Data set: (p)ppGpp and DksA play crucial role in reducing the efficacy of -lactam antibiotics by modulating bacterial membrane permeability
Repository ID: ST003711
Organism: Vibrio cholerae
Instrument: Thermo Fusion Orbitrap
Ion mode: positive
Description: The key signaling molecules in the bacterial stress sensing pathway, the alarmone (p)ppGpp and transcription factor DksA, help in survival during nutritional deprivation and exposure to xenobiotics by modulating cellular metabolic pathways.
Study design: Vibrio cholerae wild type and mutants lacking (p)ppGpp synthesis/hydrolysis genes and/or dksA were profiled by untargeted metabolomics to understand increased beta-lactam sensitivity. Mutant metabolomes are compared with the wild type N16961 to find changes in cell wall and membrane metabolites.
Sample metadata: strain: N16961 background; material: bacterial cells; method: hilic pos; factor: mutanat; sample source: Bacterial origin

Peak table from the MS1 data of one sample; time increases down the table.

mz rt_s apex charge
393.2861 33 1.6e5 1
532.3548 52 5.9e5 -
603.4035 52 5.5e5 1
525.2530 52 4.9e5 1
533.3503 52 3.2e5 -
343.0743 52 2.7e5 -
371.1056 52 1.4e5 -
504.3239 54 5.2e6 1
545.3505 54 1.3e6 1
492.3240 54 1.3e6 1
678.5069 54 6.4e5 -
336.3109 54 5.4e5 1
460.2940 54 5.0e5 -
416.2677 54 4.9e5 -
475.2973 54 3.9e5 1
704.5224 54 3.5e5 -
487.2973 54 3.2e5 1
444.2991 54 1.7e5 -
488.3253 54 1.7e5 -
481.2233 54 1.6e5 -
364.3421 54 1.5e5 -
437.1970 54 1.4e5 -
319.2843 54 1.2e5 1
759.4571 56 5.0e5 1
747.5162 56 4.1e5 1
792.5747 56 3.3e5 1
380.3371 56 2.6e5 -
424.3634 56 1.7e5 -
778.5597 56 1.5e5 -
468.3895 56 1.4e5 -
738.5278 58 1.4e7 1
764.5435 58 6.3e6 1
549.4883 58 6.3e6 1
736.5126 58 4.6e6 1
575.5034 58 1.9e6 1
547.4720 58 1.8e6 1
721.5019 58 1.0e6 1
712.5130 58 9.6e5 1
719.4860 58 3.1e5 1
577.5194 58 2.3e5 1
757.4418 58 1.4e5 1
779.5557 58 1.2e5 1
698.4984 59 1.7e6 1
710.4968 59 1.2e6 1
521.4566 59 6.3e5 1
523.4723 59 5.9e5 1
684.4815 59 1.3e5 -
670.4685 61 5.3e6 1
691.3964 61 6.0e5 1
531.2742 61 2.0e5 -
717.4040 61 1.5e5 -
680.4803 61 1.5e5 1
512.5037 63 2.2e6 1
502.3161 63 1.7e6 1
540.5350 63 1.1e6 -
484.4724 63 9.7e5 1
523.2454 63 6.2e5 -
434.3124 65 2.2e6 1
398.2412 65 7.8e5 1
456.4411 65 7.1e5 1
392.2548 65 4.7e5 -
662.4754 65 4.0e5 1
409.2809 65 3.8e5 -
550.4464 65 3.4e5 -
664.4914 65 2.9e5 1
427.2467 65 2.9e5 -
518.3110 65 2.6e5 -
393.1918 65 2.5e5 -
690.5068 65 2.0e5 -
328.3211 65 1.6e5 -
596.5977 65 1.1e5 1
393.2861 66 1.7e8 1
376.2597 66 3.2e7 1
768.5378 66 2.0e7 1
414.2155 66 7.9e6 -
789.4670 66 3.9e6 1
751.5114 66 1.9e6 1
295.1177 66 1.2e6 1
437.1935 66 9.5e5 1
421.3172 66 5.7e5 1
773.4936 66 3.7e5 1
372.3473 66 3.4e5 -
482.4049 66 2.9e5 -
450.3793 66 2.7e5 -
438.3793 66 2.5e5 -
395.3658 66 2.3e5 -
300.2897 66 2.2e5 -
331.2843 66 2.2e5 -
391.2232 66 2.2e5 1
540.4468 66 2.0e5 -
429.8613 66 2.0e5 -
434.6347 66 2.0e5 -
424.3640 66 2.0e5 -
468.3901 66 1.8e5 -
446.2534 66 1.7e5 -
496.4207 66 1.6e5 -
348.3108 66 1.5e5 -
452.3939 66 1.4e5 1
277.1071 66 1.4e5 -
407.3015 66 1.2e5 -
